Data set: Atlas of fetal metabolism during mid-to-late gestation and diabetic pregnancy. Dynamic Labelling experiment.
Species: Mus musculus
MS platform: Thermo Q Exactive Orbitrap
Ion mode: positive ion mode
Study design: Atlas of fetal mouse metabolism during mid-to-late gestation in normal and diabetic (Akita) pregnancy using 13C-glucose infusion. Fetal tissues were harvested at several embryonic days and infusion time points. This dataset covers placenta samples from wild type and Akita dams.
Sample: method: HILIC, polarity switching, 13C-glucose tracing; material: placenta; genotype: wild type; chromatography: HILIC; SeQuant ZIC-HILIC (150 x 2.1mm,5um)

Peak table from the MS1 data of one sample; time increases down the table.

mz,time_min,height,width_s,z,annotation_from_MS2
830.5656,1.77,2.4e5,15,-,
270.2788,1.77,2.2e5,15,-,
296.2943,1.77,2.1e5,15,-,
832.5790,1.77,2.1e5,18,-,
97.0651,1.77,2.0e5,18,-,
72.0430,1.77,2.0e5,15,-,
140.1067,1.77,2.0e5,21,-,
165.1271,1.77,2.0e5,15,-,
264.2684,1.77,1.8e5,12,-,
179.1428,1.77,1.8e5,15,-,
207.1740,1.77,1.7e5,15,-,
281.2466,1.77,1.5e5,15,-,
81.0691,1.77,1.5e5,15,-,
151.1114,1.77,1.4e5,21,-,
111.1169,1.77,1.3e5,15,-,
93.0701,1.77,1.1e5,15,-,
172.1159,1.77,1.1e5,43,-,
113.1092,1.77,9.9e4,24,-,
256.2629,1.81,5.0e7,12,1,
537.5340,1.81,1.5e7,12,1,C34H69N2O2+
228.2317,1.81,4.4e6,12,1,C14H29NO [M+H]+
278.2475,1.81,3.3e6,12,1,
296.2573,1.81,2.5e6,12,1,
387.1792,1.81,1.9e6,12,-,
703.5726,1.81,1.8e6,15,1,
535.5185,1.81,1.5e6,12,1,
320.2546,1.81,1.3e6,12,-,
509.5032,1.81,1.2e6,12,-,
294.2415,1.81,1.0e6,15,-,
786.5985,1.81,9.0e5,18,1,
810.5983,1.81,8.9e5,21,1,PC 38:4; C46H84NO8P [M+H]+
297.2894,1.81,8.9e5,12,-,
760.5817,1.81,7.5e5,18,1,
318.2397,1.81,7.4e5,12,-,
511.5188,1.81,7.3e5,9,-,
734.5671,1.81,6.6e5,18,1,
283.1170,1.81,6.5e5,12,-,
261.2213,1.81,5.5e5,12,-,
254.2473,1.81,5.0e5,12,-,
482.3222,1.81,3.9e5,12,-,
95.0858,1.81,3.4e5,21,-,
325.3204,1.81,3.1e5,12,-,
279.2310,1.81,2.2e5,15,-,
97.1000,1.81,2.0e5,15,-,
226.1796,1.81,1.9e5,15,-,
79.0217,1.81,1.8e5,66,-,
72.0419,1.81,1.7e5,15,-,
86.0592,1.81,1.6e5,18,-,
154.1223,1.81,1.6e5,15,-,
756.5507,1.81,1.4e5,18,-,
81.0703,1.81,1.2e5,15,-,
71.0837,1.81,1.1e5,15,-,
805.5533,1.81,1.0e5,18,-,
200.2005,1.86,3.2e6,12,-,
472.3409,1.86,7.9e5,9,-,
450.3571,1.86,7.1e5,9,-,
288.2876,1.86,3.8e5,18,-,
292.2259,1.86,3.7e5,18,-,
276.2315,1.86,3.3e5,18,-,
228.1953,1.86,2.7e5,18,-,
310.2366,1.86,1.9e5,18,-,
400.3413,1.91,1.2e7,12,1,C23H46NO4+
524.3699,1.91,8.0e6,12,1,LPC 18:0; C26H54NO7P [M+H]+
112.1122,1.91,5.9e6,175,-,C7H14N+
426.3567,1.91,5.1e6,12,1,C25H48NO4+
424.3410,1.91,4.6e6,12,1,
398.3257,1.91,3.1e6,9,1,
448.3411,1.91,1.9e6,12,-,
428.3729,1.91,1.8e6,12,-,
520.3389,1.91,1.7e6,9,1,
544.3383,1.91,1.4e6,9,-,
522.3548,1.91,1.2e6,9,-,
546.3519,1.91,9.9e5,9,-,
212.1640,1.91,3.8e5,12,-,
352.2450,1.91,2.4e5,21,-,
302.1950,1.91,1.7e5,15,-,
123.0804,1.91,1.4e5,12,-,
195.1377,1.91,1.3e5,9,-,
496.3386,1.96,1.3e7,12,1,LPC 16:0; C24H50NO7P [M+H]+
372.3099,1.96,6.4e6,12,1,
172.1329,1.96,2.9e6,12,1,
370.2943,1.96,2.7e6,9,-,
518.3205,1.96,1.8e6,12,-,
155.1064,1.96,1.4e6,12,1,
442.3518,1.96,7.5e5,9,-,
104.1072,1.96,5.1e5,12,-,C5H14NO+
173.1169,1.96,4.8e5,18,-,
347.2208,1.96,4.3e5,9,-,
120.0808,1.96,1.9e5,9,-,
137.0958,1.96,1.6e5,24,-,
85.0279,1.96,1.3e5,12,-,
217.1543,1.96,1.3e5,9,-,
647.4567,1.96,1.0e5,27,-,
416.3360,2.01,1.7e6,12,-,
440.3359,2.01,6.4e5,9,-,
342.2630,2.01,4.2e5,9,-,
158.1173,2.01,3.2e5,12,-,
135.1014,2.01,1.7e5,9,-,
166.0860,2.01,1.4e5,9,-,
141.0908,2.01,1.2e5,12,-,
239.1386,2.01,1.2e5,15,-,
201.1594,2.06,9.4e6,9,-,
184.1329,2.06,5.7e6,9,-,
170.1173,2.06,1.8e6,9,-,
156.1381,2.06,1.1e6,13,-,
192.1591,2.06,7.6e5,9,-,
139.1115,2.06,4.2e5,13,-,
203.1387,2.06,3.0e5,9,-,
124.1121,2.06,2.8e5,15,-,
188.1278,2.06,2.8e5,13,-,
99.0556,2.06,2.6e5,13,-,
328.2471,2.06,2.5e5,9,-,
190.0495,2.06,2.4e5,13,-,
135.0803,2.06,2.4e5,13,-,
167.1064,2.06,1.9e5,13,-,
152.0704,2.06,1.5e5,15,-,
144.1017,2.06,1.5e5,13,-,
149.0959,2.06,1.5e5,15,-,
143.1065,2.06,9.8e4,9,-,
176.0373,2.06,9.1e4,9,-,
260.1850,2.11,9.3e5,10,-,
171.1125,2.11,7.2e5,56,-,C8H15N2O2+
187.1438,2.11,9.8e4,16,-,
300.2887,2.11,9.1e4,16,-,
304.2108,2.17,5.9e5,13,-,
214.0904,2.17,2.7e5,38,-,
104.0708,2.17,1.5e5,154,-,C4H10NO2+
194.0842,2.17,1.4e5,45,-,
234.9171,2.17,1.2e5,85,-,
258.1692,2.22,1.2e5,53,1,
181.0257,2.27,4.6e5,13,1,C5H10O5P+
298.0959,2.44,3.9e5,20,1,5'-methylthioadenosine; C11H15N5O3S [M+H]+
134.0268,2.55,1.5e5,13,-,
123.0501,2.61,9.9e4,14,-,
123.0552,2.66,1.8e7,17,1,
124.0522,2.66,1.3e5,17,1,
123.0507,2.72,1.1e5,17,-,
123.0589,2.72,9.1e4,20,-,
274.9094,2.72,8.8e4,76,-,
95.0858,2.72,8.6e4,50,-,C7H11+
153.0655,2.78,5.2e5,24,1,C7H8N2O2 [M+H]+
88.0219,2.84,9.2e4,13,-,
141.0655,2.89,9.2e4,13,-,
246.1692,2.94,1.2e6,47,1,
134.0268,2.94,4.8e5,30,1,
191.0480,2.94,2.1e5,40,1,C6H11N2O3S+
142.0860,3.00,1.1e5,26,1,
220.1174,3.06,1.0e6,30,1,pantothenic acid; C9H17NO5 [M+H]+
141.0655,3.06,1.4e5,40,-,
240.1011,3.11,3.7e5,27,1,
232.1537,3.17,1.5e6,40,1,C11H22NO4+
202.1797,3.17,9.6e4,23,1,
151.0611,3.17,8.9e4,26,1,
103.0544,3.28,1.0e5,13,-,
268.1031,3.44,3.6e5,26,1,
114.0549,3.44,8.8e4,50,1,
276.1796,3.55,6.0e5,50,1,CAR 6:0;O; C13H25NO5 [M+H]+
136.0615,3.66,3.6e5,23,1,
171.1487,3.77,4.2e5,20,-,
120.0807,3.82,2.4e7,13,1,C8H10N+
166.0858,3.82,2.0e7,13,1,C9H12NO2+
114.0662,3.82,1.9e6,19,1,
103.0544,3.82,1.2e6,13,-,
171.1123,3.82,8.3e5,49,-,C8H15N2O2+
210.0496,3.82,5.4e5,13,-,
149.0594,3.82,4.5e5,13,-,C9H9O2+
131.0489,3.82,3.3e5,13,-,C9H7O+
193.0942,3.82,2.8e5,13,-,
219.0969,3.82,1.2e5,30,1,
228.0971,3.82,8.6e4,30,1,
218.1381,3.88,3.2e6,33,1,
138.0546,3.88,2.6e5,13,1,
166.0721,3.88,2.5e5,23,1,
158.1172,3.93,1.5e7,30,1,C8H16NO2+
241.1538,4.05,1.1e5,62,1,
158.1103,4.05,9.9e4,26,-,
88.0760,4.05,9.4e4,33,-,
130.0497,4.10,1.5e6,14,1,
84.0448,4.10,3.0e5,23,1,
137.0455,4.16,6.6e6,16,1,
159.0273,4.16,1.2e6,22,-,
175.0011,4.16,1.2e5,22,-,
138.0425,4.16,9.7e4,20,-,
162.0756,4.21,9.5e6,16,1,Glutamic acid gamma methyl ester; C6H11NO4 [M+H]+
212.0945,4.21,6.4e6,92,1,C7H18NO4S+
86.0968,4.21,2.6e6,13,1,
116.0706,4.21,1.5e6,16,1,
145.0491,4.21,7.9e5,41,-,
209.0915,4.21,4.6e5,16,1,Kynurenine; C10H12N2O3 [M+H]+
192.0649,4.21,2.5e5,16,1,
184.0575,4.21,1.9e5,16,-,
206.0394,4.21,1.7e5,16,-,
200.1276,4.21,1.5e5,29,1,
79.0216,4.21,1.5e5,89,-,
144.0945,4.21,1.4e5,26,-,
231.0733,4.27,8.7e4,16,-,
132.1017,4.32,9.2e6,19,1,
86.0968,4.32,3.7e6,16,1,
112.0506,4.32,3.1e5,23,1,
176.0654,4.32,1.8e5,23,-,
144.1016,4.37,4.0e7,22,1,
145.1048,4.37,3.1e6,22,1,
262.1640,4.37,1.9e6,29,1,CAR 5:0;O; C12H23NO5 [M+H]+
234.0763,4.37,8.9e5,52,1,
217.0675,4.37,4.4e5,19,-,
178.0858,4.37,1.2e5,26,-,
88.0760,4.42,5.6e5,16,-,
250.0502,4.42,2.4e5,26,-,
144.1063,4.42,1.8e5,22,-,
204.1143,4.48,5.0e5,22,-,
186.1119,4.48,3.2e5,16,-,
85.0278,4.48,2.8e5,22,-,
204.1354,4.48,2.7e5,13,-,
204.1225,4.53,1.1e8,25,1,C9H18NO4+
150.0579,4.53,2.8e6,16,1,Methionine; C5H11NO2S [M+H]+
133.0315,4.53,1.4e6,16,1,
291.0689,4.53,1.3e6,13,1,
104.0530,4.53,6.3e5,16,-,
307.0427,4.53,4.7e5,9,-,
205.1203,4.53,3.5e5,16,-,
194.0219,4.53,1.5e5,13,-,
102.0552,4.53,1.0e5,25,-,
85.0289,4.58,2.5e5,28,-,
269.0870,4.58,1.3e5,21,-,
100.1114,4.58,8.9e4,16,-,
137.0454,4.63,2.3e6,24,1,
261.1799,4.63,3.6e5,9,-,
321.2009,4.68,2.5e6,18,1,C14H29N2O6+
118.0765,4.68,3.3e5,27,-,
118.0710,4.68,2.6e5,24,-,
118.1892,4.68,1.7e5,15,-,
303.1901,4.68,8.5e4,15,-,
118.0670,4.73,2.6e5,24,-,
118.1057,4.73,2.0e5,21,-,
235.1645,4.79,4.3e7,21,1,
257.1463,4.79,5.9e6,24,1,C10H22N2NaO4+
118.0906,4.79,3.5e6,27,1,
118.0828,4.79,2.6e6,27,1,
188.0701,4.79,2.4e6,15,1,
491.3035,4.79,1.6e6,18,1,
118.0919,4.79,1.4e6,27,1,
205.0966,4.79,1.0e6,15,-,
118.0793,4.79,7.7e5,27,1,
118.0944,4.79,5.8e5,27,-,
374.2247,4.79,5.5e5,18,1,
118.0722,4.79,4.6e5,21,-,
236.1617,4.79,3.5e5,24,-,
352.2428,4.79,2.4e5,21,-,
119.0929,4.79,1.3e5,33,-,
118.0862,4.83,5.4e8,27,1,
119.0894,4.83,3.0e7,27,1,
140.0678,4.83,2.5e6,24,1,
235.1522,4.83,3.2e5,21,-,
156.0417,4.83,3.2e5,24,-,
235.1752,4.83,1.5e5,21,-,
118.0818,4.88,3.8e6,27,-,
118.0806,4.88,1.3e6,27,-,
273.1201,4.88,2.5e5,24,-,
118.0780,4.93,4.6e5,30,-,
218.1381,4.93,1.8e5,33,-,
128.9533,4.98,5.0e5,25,-,
248.1485,5.03,3.7e6,18,1,CAR 4:0;O; C11H21NO5 [M+H]+
114.0914,5.08,1.6e5,71,-,
138.0547,5.14,7.1e6,19,1,
234.0763,5.14,6.5e5,40,-,
170.0920,5.19,1.3e6,20,1,C7H12N3O2+
104.0708,5.19,9.0e5,24,1,
115.0503,5.19,5.2e5,20,1,
133.0606,5.19,3.7e5,20,1,
166.0859,5.19,3.3e5,23,1,
90.0553,5.19,1.6e5,20,-,
244.0784,5.19,9.9e4,27,1,
112.1122,5.25,3.9e6,62,-,C7H14N+
72.0813,5.25,1.4e6,13,1,
217.0677,5.25,2.7e5,20,1,
124.0868,5.25,2.2e5,20,1,
148.0965,5.25,1.4e5,30,1,
162.0498,5.25,1.3e5,20,-,
266.0738,5.25,1.1e5,20,-,
118.0828,5.25,9.9e4,27,-,
212.0945,5.30,7.0e6,56,-,C7H18NO4S+
214.0903,5.30,3.2e5,56,1,
267.0578,5.30,1.0e5,17,-,
72.0813,5.36,7.1e5,10,1,
188.1277,5.36,1.5e5,24,1,
144.9271,5.41,1.1e5,40,-,
119.0895,5.54,5.8e5,17,-,
130.0861,5.54,5.5e5,17,1,C6H12NO2+
176.1277,5.54,5.2e5,23,1,C8H18NO3+
147.0436,5.54,2.8e5,10,1,C9H7O2+
203.1386,5.54,2.7e5,23,1,
216.1224,5.54,1.2e5,30,1,
182.0808,5.59,4.6e6,13,1,
136.0754,5.59,2.1e6,17,1,C8H10NO+
165.0543,5.59,2.1e6,13,1,
123.0439,5.59,8.7e5,13,1,
119.0490,5.59,4.9e5,13,1,
166.0529,5.59,3.2e5,13,-,
166.0719,5.59,2.9e5,20,1,
226.0443,5.59,2.1e5,17,-,
240.1083,5.59,1.8e5,20,1,
70.0656,5.59,1.7e5,10,-,
234.1329,5.59,1.1e5,23,1,
189.1229,5.64,1.7e5,20,1,
116.0658,5.70,2.5e5,16,1,
169.0352,5.70,1.8e5,13,-,
116.0648,5.70,1.2e5,16,1,
116.0706,5.75,4.5e7,19,1,
117.0740,5.75,2.7e6,13,1,
213.0978,5.75,5.1e5,56,-,
152.0563,5.75,5.0e5,16,1,C5H6N5O+
284.0979,5.75,2.7e5,16,-,
194.0841,5.75,1.5e5,59,1,
327.1573,5.75,1.4e5,13,1,
162.1120,5.75,1.3e5,10,-,
160.0965,5.80,1.4e6,19,1,C7H14NO3+
116.0666,5.80,3.0e5,16,1,
322.0537,5.80,2.1e5,19,1,
247.0569,5.80,1.6e5,13,-,
112.8959,5.80,1.5e5,16,-,
175.0572,5.80,1.1e5,19,-,
117.0739,5.86,2.4e6,23,1,
146.0808,5.86,6.9e5,16,1,
100.0759,5.86,9.7e4,19,-,
259.0916,5.91,1.3e5,13,-,
143.0812,5.97,1.1e6,10,-,
175.1071,5.97,6.4e5,13,-,
171.1123,5.97,4.5e5,71,-,C8H15N2O2+
144.9272,5.97,3.8e5,21,-,
262.1274,5.97,1.9e5,13,-,CAR 4:1;O2; C11H19NO6 [M+H]+
128.9533,5.97,1.6e5,16,-,
103.0391,6.07,4.4e5,12,-,
162.1313,6.07,1.5e5,12,-,
162.1049,6.12,3.7e6,24,-,
162.1063,6.12,2.8e6,21,-,
163.1093,6.12,2.2e6,24,1,
162.1028,6.12,1.2e6,24,-,
102.0915,6.12,7.8e5,24,-,C5H12NO+
101.0597,6.12,2.6e5,9,-,
176.8744,6.12,1.6e5,15,-,
85.0280,6.12,8.7e4,24,-,
162.1119,6.17,5.4e8,24,1,
160.1256,6.17,1.6e6,12,-,
160.1229,6.17,4.7e5,24,-,
94.9298,6.17,1.5e5,30,-,
112.1148,6.17,9.7e4,30,-,
162.1176,6.21,3.6e6,21,1,
160.1385,6.21,2.0e6,17,-,
321.2373,6.21,1.8e6,12,-,
162.1210,6.21,1.5e6,21,1,
323.2163,6.21,1.2e6,15,-,
274.0912,6.21,8.2e5,15,-,C11H16NO7+
310.1120,6.21,7.0e5,15,-,C11H20NO9+
162.1008,6.21,6.3e5,24,-,
292.1017,6.21,4.9e5,15,-,
160.1439,6.21,3.5e5,15,-,
348.0679,6.21,3.3e5,12,-,
160.1330,6.27,3.0e8,20,1,C8H18NO2+
102.0551,6.27,2.2e6,15,-,
74.0605,6.27,1.0e6,15,-,
161.1300,6.27,9.9e5,20,-,
101.0599,6.27,4.9e5,15,-,
162.0869,6.27,2.1e5,21,-,
146.1172,6.32,1.2e7,20,1,C7H16NO2+
120.0655,6.32,6.9e6,15,1,C4H10NO3+
160.1274,6.32,1.9e6,12,-,
169.9854,6.32,3.2e5,18,-,
126.0263,6.32,3.0e5,12,-,
79.0216,6.32,1.6e5,89,-,
290.1331,6.32,1.0e5,9,-,
126.0218,6.36,6.4e7,12,1,
251.0358,6.36,4.2e6,12,-,
108.0115,6.36,2.8e6,12,-,
163.9771,6.36,2.2e6,12,-,
148.0035,6.36,2.1e6,15,-,
501.0644,6.36,1.3e6,12,-,
144.1017,6.36,5.9e5,18,-,
127.0212,6.36,4.2e5,12,-,
398.0318,6.36,4.2e5,12,-,
167.0479,6.36,4.0e5,9,-,
414.0056,6.36,3.7e5,12,-,
127.0188,6.36,2.0e5,15,-,
143.0480,6.36,1.4e5,9,-,
110.0072,6.36,1.3e5,9,-,
212.0945,6.41,8.0e6,44,1,C7H18NO4S+
112.1122,6.41,3.5e6,287,-,C7H14N+
250.0502,6.41,3.3e6,15,1,
201.9331,6.41,1.0e6,15,-,
185.9592,6.41,7.3e5,18,-,
104.0708,6.41,1.4e5,81,-,
194.0841,6.41,1.4e5,44,-,
203.9317,6.41,1.2e5,9,-,
209.0680,6.41,9.7e4,12,-,
348.9289,6.41,9.1e4,18,-,
276.1544,6.47,3.2e5,15,-,
364.9029,6.47,3.2e5,15,-,
100.0759,6.47,2.6e5,15,-,
156.0766,6.52,1.1e7,19,1,C6H9N3O2 [M+H]+
110.0714,6.52,3.1e6,19,1,
157.0737,6.52,1.2e5,19,1,
